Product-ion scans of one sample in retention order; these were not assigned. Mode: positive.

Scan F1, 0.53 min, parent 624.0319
picco 624.032 int. 2
picco 622.028 int. 100
picco 558.013 int. 4
picco 540.004 int. 13
picco 477.987 int. 5
picco 475.991 int. 3
picco 455.986 int. 3
picco 393.969 int. 3

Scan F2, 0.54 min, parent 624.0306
picco 624.031 int. 2
picco 622.028 int. 100
picco 558.014 int. 4
picco 540.004 int. 14
picco 477.988 int. 5
picco 475.991 int. 3
picco 455.986 int. 2
picco 413.975 int. 2
picco 393.969 int. 3
picco 331.953 int. 2

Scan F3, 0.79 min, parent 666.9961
picco 640.989 int. 4
picco 623.030 int. 13
picco 622.025 int. 100
picco 603.034 int. 4
picco 602.083 int. 4
picco 602.025 int. 14
picco 587.761 int. 5
picco 582.155 int. 4
picco 562.017 int. 4
picco 558.011 int. 6
picco 540.002 int. 6
picco 537.134 int. 5
picco 457.973 int. 8
picco 455.980 int. 4
picco 371.970 int. 4
picco 345.958 int. 6
picco 331.950 int. 4
picco 330.008 int. 4
picco 312.938 int. 4
picco 254.922 int. 4
picco 230.992 int. 5
picco 122.000 int. 4

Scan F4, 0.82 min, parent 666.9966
picco 651.738 int. 4
picco 638.963 int. 5
picco 624.042 int. 11
picco 623.027 int. 31
picco 622.025 int. 100
picco 595.099 int. 5
picco 558.015 int. 7
picco 539.999 int. 14
picco 522.821 int. 4
picco 494.773 int. 4
picco 477.986 int. 10
picco 476.978 int. 4
picco 461.126 int. 4
picco 433.947 int. 4
picco 415.977 int. 8
picco 375.972 int. 5
picco 331.946 int. 4
picco 317.905 int. 4
picco 277.102 int. 4
picco 250.907 int. 4
picco 240.921 int. 5
picco 225.998 int. 4

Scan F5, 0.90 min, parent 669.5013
picco 655.911 int. 11
picco 653.993 int. 10
picco 624.038 int. 10
picco 623.164 int. 10
picco 623.028 int. 64
picco 622.025 int. 100
picco 602.019 int. 20
picco 540.007 int. 24
picco 506.887 int. 9
picco 500.005 int. 10
picco 499.014 int. 10
picco 480.164 int. 10
picco 477.993 int. 23
picco 475.989 int. 14
picco 455.994 int. 17
picco 371.192 int. 10
picco 359.238 int. 10
picco 348.013 int. 11
picco 318.991 int. 10
picco 283.870 int. 11
picco 270.920 int. 10
picco 199.034 int. 9

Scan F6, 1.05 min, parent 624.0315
picco 624.031 int. 2
picco 622.028 int. 100
picco 558.015 int. 4
picco 541.007 int. 2
picco 540.004 int. 13
picco 477.988 int. 5
picco 475.992 int. 2
picco 455.986 int. 3
picco 393.969 int. 4
picco 331.952 int. 2

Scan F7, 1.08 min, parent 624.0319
picco 624.032 int. 2
picco 622.028 int. 100
picco 558.015 int. 4
picco 540.004 int. 13
picco 477.987 int. 5
picco 475.992 int. 3
picco 455.985 int. 3
picco 413.974 int. 3
picco 393.969 int. 4

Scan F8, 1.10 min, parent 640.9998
picco 631.128 int. 9
picco 619.958 int. 11
picco 603.025 int. 12
picco 602.018 int. 100
picco 518.003 int. 26
picco 501.994 int. 10
picco 498.007 int. 9
picco 478.980 int. 10
picco 477.980 int. 9
picco 459.970 int. 9
picco 457.986 int. 8
picco 455.990 int. 8
picco 393.971 int. 9
picco 355.192 int. 8
picco 339.204 int. 8
picco 327.151 int. 8
picco 318.994 int. 10
picco 269.969 int. 8
picco 267.941 int. 9
picco 248.978 int. 8
picco 145.013 int. 8
picco 93.052 int. 10

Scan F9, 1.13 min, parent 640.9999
picco 622.018 int. 11
picco 619.950 int. 14
picco 617.958 int. 9
picco 603.034 int. 19
picco 602.019 int. 100
picco 599.957 int. 9
picco 582.009 int. 15
picco 539.999 int. 14
picco 523.839 int. 8
picco 518.006 int. 16
picco 505.018 int. 8
picco 497.120 int. 8
picco 461.809 int. 9
picco 391.980 int. 8
picco 343.832 int. 8
picco 332.015 int. 9
picco 329.965 int. 9
picco 326.170 int. 9
picco 276.980 int. 9
picco 204.972 int. 8
picco 189.964 int. 11
picco 123.995 int. 8

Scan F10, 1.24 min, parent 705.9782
picco 705.978 int. 100
picco 685.981 int. 24
picco 661.002 int. 11
picco 659.965 int. 11
picco 646.028 int. 12
picco 644.007 int. 86
picco 640.632 int. 11
picco 624.991 int. 12
picco 622.027 int. 21
picco 602.021 int. 23
picco 597.983 int. 15
picco 592.121 int. 13
picco 578.124 int. 15
picco 573.083 int. 12
picco 539.985 int. 14
picco 496.079 int. 12
picco 494.009 int. 16
picco 469.048 int. 12
picco 436.024 int. 14
picco 284.225 int. 12
picco 237.061 int. 13
picco 218.002 int. 15

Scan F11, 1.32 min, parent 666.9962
picco 624.021 int. 12
picco 623.033 int. 28
picco 622.133 int. 7
picco 622.023 int. 100
picco 602.034 int. 9
picco 602.024 int. 10
picco 590.907 int. 7
picco 582.015 int. 7
picco 559.026 int. 8
picco 558.008 int. 9
picco 540.075 int. 10
picco 540.008 int. 10
picco 524.113 int. 6
picco 477.992 int. 11
picco 476.005 int. 6
picco 457.786 int. 6
picco 455.987 int. 6
picco 312.872 int. 6
picco 291.917 int. 7
picco 288.940 int. 6
picco 274.932 int. 7
picco 228.906 int. 6

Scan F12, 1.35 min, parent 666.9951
picco 624.032 int. 7
picco 623.029 int. 22
picco 622.028 int. 100
picco 621.102 int. 5
picco 620.503 int. 6
picco 603.376 int. 5
picco 602.021 int. 19
picco 582.008 int. 6
picco 558.016 int. 7
picco 549.440 int. 5
picco 539.996 int. 8
picco 485.835 int. 8
picco 475.987 int. 5
picco 439.864 int. 5
picco 432.967 int. 5
picco 422.942 int. 6
picco 413.972 int. 5
picco 381.259 int. 5
picco 333.168 int. 7
picco 313.160 int. 5
picco 247.932 int. 6
picco 223.133 int. 6

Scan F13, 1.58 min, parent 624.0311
picco 624.031 int. 2
picco 622.028 int. 100
picco 558.014 int. 4
picco 540.004 int. 13
picco 477.987 int. 6
picco 475.990 int. 3
picco 455.985 int. 3
picco 415.970 int. 2
picco 393.969 int. 3

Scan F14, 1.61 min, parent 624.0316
picco 624.032 int. 2
picco 622.028 int. 100
picco 558.015 int. 4
picco 540.004 int. 12
picco 477.988 int. 5
picco 475.992 int. 3
picco 455.986 int. 3
picco 415.970 int. 2
picco 393.969 int. 3

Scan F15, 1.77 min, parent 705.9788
picco 705.976 int. 26
picco 686.963 int. 15
picco 685.968 int. 12
picco 645.000 int. 12
picco 644.010 int. 100
picco 622.028 int. 12
picco 602.019 int. 25
picco 569.966 int. 8
picco 561.937 int. 9
picco 552.001 int. 12
picco 524.086 int. 10
picco 518.018 int. 8
picco 489.724 int. 8
picco 457.306 int. 10
picco 455.989 int. 8
picco 331.208 int. 11
picco 319.204 int. 11
picco 317.955 int. 11
picco 296.188 int. 9
picco 183.004 int. 9
picco 98.973 int. 9
picco 79.977 int. 11

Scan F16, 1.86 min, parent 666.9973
picco 623.027 int. 27
picco 622.103 int. 9
picco 622.023 int. 100
picco 621.875 int. 9
picco 602.021 int. 13
picco 562.006 int. 8
picco 558.004 int. 8
picco 541.000 int. 13
picco 539.997 int. 18
picco 538.043 int. 9
picco 519.996 int. 9
picco 497.045 int. 8
picco 493.996 int. 11
picco 477.994 int. 8
picco 457.085 int. 8
picco 445.787 int. 8
picco 395.980 int. 10
picco 393.969 int. 16
picco 351.963 int. 12
picco 342.190 int. 8
picco 294.945 int. 8
picco 212.916 int. 10

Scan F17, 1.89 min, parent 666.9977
picco 623.030 int. 15
picco 622.155 int. 6
picco 622.025 int. 100
picco 621.776 int. 8
picco 602.016 int. 10
picco 558.015 int. 9
picco 540.994 int. 6
picco 540.001 int. 16
picco 479.015 int. 7
picco 477.989 int. 12
picco 439.023 int. 13
picco 430.205 int. 5
picco 355.001 int. 7
picco 338.783 int. 6
picco 324.951 int. 6
picco 315.998 int. 5
picco 278.123 int. 5
picco 273.929 int. 5
picco 270.953 int. 6
picco 229.957 int. 7
picco 226.980 int. 7
picco 123.074 int. 5

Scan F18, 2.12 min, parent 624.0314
picco 624.031 int. 2
picco 622.029 int. 100
picco 558.013 int. 4
picco 540.004 int. 12
picco 477.987 int. 5
picco 475.992 int. 2
picco 455.985 int. 2
picco 393.969 int. 3

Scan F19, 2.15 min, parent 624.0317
picco 624.030 int. 2
picco 622.029 int. 100
picco 558.014 int. 4
picco 540.005 int. 12
picco 477.988 int. 5
picco 475.992 int. 3
picco 455.985 int. 3
picco 393.968 int. 3

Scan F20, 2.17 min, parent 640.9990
picco 638.998 int. 9
picco 620.839 int. 8
picco 603.026 int. 33
picco 602.019 int. 100
picco 583.005 int. 7
picco 582.011 int. 13
picco 541.999 int. 8
picco 540.000 int. 12
picco 539.953 int. 8
picco 537.998 int. 8
picco 478.037 int. 9
picco 455.988 int. 17
picco 412.982 int. 7
picco 351.948 int. 7
picco 331.990 int. 12
picco 331.223 int. 7
picco 316.956 int. 8
picco 309.957 int. 9
picco 308.014 int. 8
picco 262.922 int. 8
picco 203.991 int. 7
picco 168.003 int. 9

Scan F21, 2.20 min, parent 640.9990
picco 622.055 int. 14
picco 617.967 int. 15
picco 604.023 int. 14
picco 603.018 int. 38
picco 602.021 int. 100
picco 582.027 int. 24
picco 579.208 int. 12
picco 571.733 int. 14
picco 562.101 int. 12
picco 539.996 int. 13
picco 538.004 int. 18
picco 533.020 int. 12
picco 526.737 int. 13
picco 521.992 int. 17
picco 518.012 int. 15
picco 486.997 int. 13
picco 479.072 int. 11
picco 456.787 int. 12
picco 455.984 int. 22
picco 346.166 int. 11
picco 331.201 int. 11
picco 289.975 int. 12

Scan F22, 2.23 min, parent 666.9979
picco 658.011 int. 14
picco 628.221 int. 12
picco 624.023 int. 14
picco 623.030 int. 35
picco 622.162 int. 16
picco 622.027 int. 100
picco 602.017 int. 25
picco 540.003 int. 20
picco 529.108 int. 18
picco 514.731 int. 14
picco 502.016 int. 16
picco 437.874 int. 13
picco 435.983 int. 15
picco 413.996 int. 12
picco 402.857 int. 14
picco 397.176 int. 15
picco 375.221 int. 14
picco 371.208 int. 15
picco 320.897 int. 13
picco 309.985 int. 12
picco 269.930 int. 13
picco 232.111 int. 16

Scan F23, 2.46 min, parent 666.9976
picco 624.893 int. 11
picco 623.028 int. 13
picco 622.027 int. 100
picco 602.018 int. 24
picco 570.223 int. 12
picco 549.082 int. 12
picco 540.000 int. 20
picco 502.025 int. 15
picco 477.995 int. 11
picco 475.693 int. 12
picco 460.001 int. 10
picco 447.829 int. 10
picco 400.829 int. 11
picco 393.962 int. 17
picco 370.006 int. 12
picco 331.962 int. 10
picco 331.215 int. 11
picco 329.965 int. 11
picco 310.992 int. 13
picco 247.997 int. 11
picco 241.122 int. 11
picco 140.999 int. 11

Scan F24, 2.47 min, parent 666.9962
picco 654.263 int. 11
picco 623.026 int. 23
picco 622.025 int. 100
picco 621.087 int. 11
picco 603.030 int. 13
picco 602.022 int. 29
picco 582.004 int. 14
picco 576.243 int. 11
picco 560.002 int. 17
picco 558.020 int. 13
picco 540.003 int. 13
picco 488.366 int. 11
picco 487.098 int. 12
picco 480.208 int. 12
picco 457.995 int. 13
picco 417.726 int. 11
picco 407.226 int. 11
picco 344.884 int. 12
picco 337.153 int. 13
picco 272.126 int. 12
picco 215.979 int. 11
picco 208.892 int. 13

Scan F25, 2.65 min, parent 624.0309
picco 624.030 int. 2
picco 622.029 int. 100
picco 558.013 int. 4
picco 540.005 int. 11
picco 477.988 int. 5
picco 475.992 int. 3
picco 455.986 int. 2
picco 413.974 int. 2
picco 393.968 int. 4

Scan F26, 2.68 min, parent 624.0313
picco 624.031 int. 2
picco 622.028 int. 100
picco 558.014 int. 4
picco 540.004 int. 13
picco 477.987 int. 5
picco 475.991 int. 3
picco 455.985 int. 2
picco 413.974 int. 2
picco 393.969 int. 3

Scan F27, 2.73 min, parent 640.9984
picco 637.975 int. 13
picco 622.022 int. 13
picco 617.953 int. 15
picco 603.026 int. 24
picco 602.019 int. 100
picco 583.015 int. 18
picco 582.014 int. 31
picco 565.132 int. 13
picco 564.962 int. 18
picco 542.008 int. 14
picco 540.003 int. 28
picco 518.001 int. 17
picco 491.393 int. 14
picco 391.178 int. 14
picco 388.814 int. 18
picco 387.874 int. 13
picco 322.987 int. 16
picco 288.924 int. 17
picco 248.978 int. 14
picco 190.850 int. 13
picco 189.126 int. 13
picco 55.021 int. 13

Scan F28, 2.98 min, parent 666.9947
picco 624.033 int. 14
picco 623.026 int. 18
picco 622.028 int. 100
picco 602.015 int. 29
picco 584.124 int. 9
picco 558.011 int. 12
picco 526.468 int. 9
picco 495.438 int. 10
picco 494.469 int. 10
picco 477.985 int. 10
picco 455.980 int. 10
picco 454.903 int. 9
picco 430.827 int. 9
picco 414.001 int. 9
picco 367.083 int. 10
picco 320.972 int. 9
picco 287.887 int. 9
picco 232.914 int. 11
picco 228.975 int. 12
picco 227.990 int. 8
picco 199.073 int. 12
picco 186.121 int. 9

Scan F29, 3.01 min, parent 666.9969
picco 623.025 int. 28
picco 622.202 int. 11
picco 622.099 int. 8
picco 622.028 int. 100
picco 602.014 int. 21
picco 572.604 int. 8
picco 562.002 int. 10
picco 561.947 int. 8
picco 539.997 int. 8
picco 492.041 int. 9
picco 487.194 int. 8
picco 477.983 int. 13
picco 476.010 int. 10
picco 457.995 int. 8
picco 453.416 int. 8
picco 449.813 int. 11
picco 431.034 int. 14
picco 426.219 int. 8
picco 367.186 int. 10
picco 341.911 int. 10
picco 316.953 int. 8
picco 264.268 int. 11

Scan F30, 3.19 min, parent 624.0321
picco 624.031 int. 2
picco 622.028 int. 100
picco 558.015 int. 4
picco 540.004 int. 12
picco 477.988 int. 5
picco 475.992 int. 3
picco 455.986 int. 3
picco 415.971 int. 2
picco 413.975 int. 2
picco 393.969 int. 3

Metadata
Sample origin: Homo sapiens
MS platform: maXis
Preparation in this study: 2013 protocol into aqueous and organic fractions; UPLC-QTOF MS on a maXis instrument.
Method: organic extract, maXis
Material: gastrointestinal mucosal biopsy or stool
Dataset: Human dataset
Keywords: Human, Gastrointestinal tract
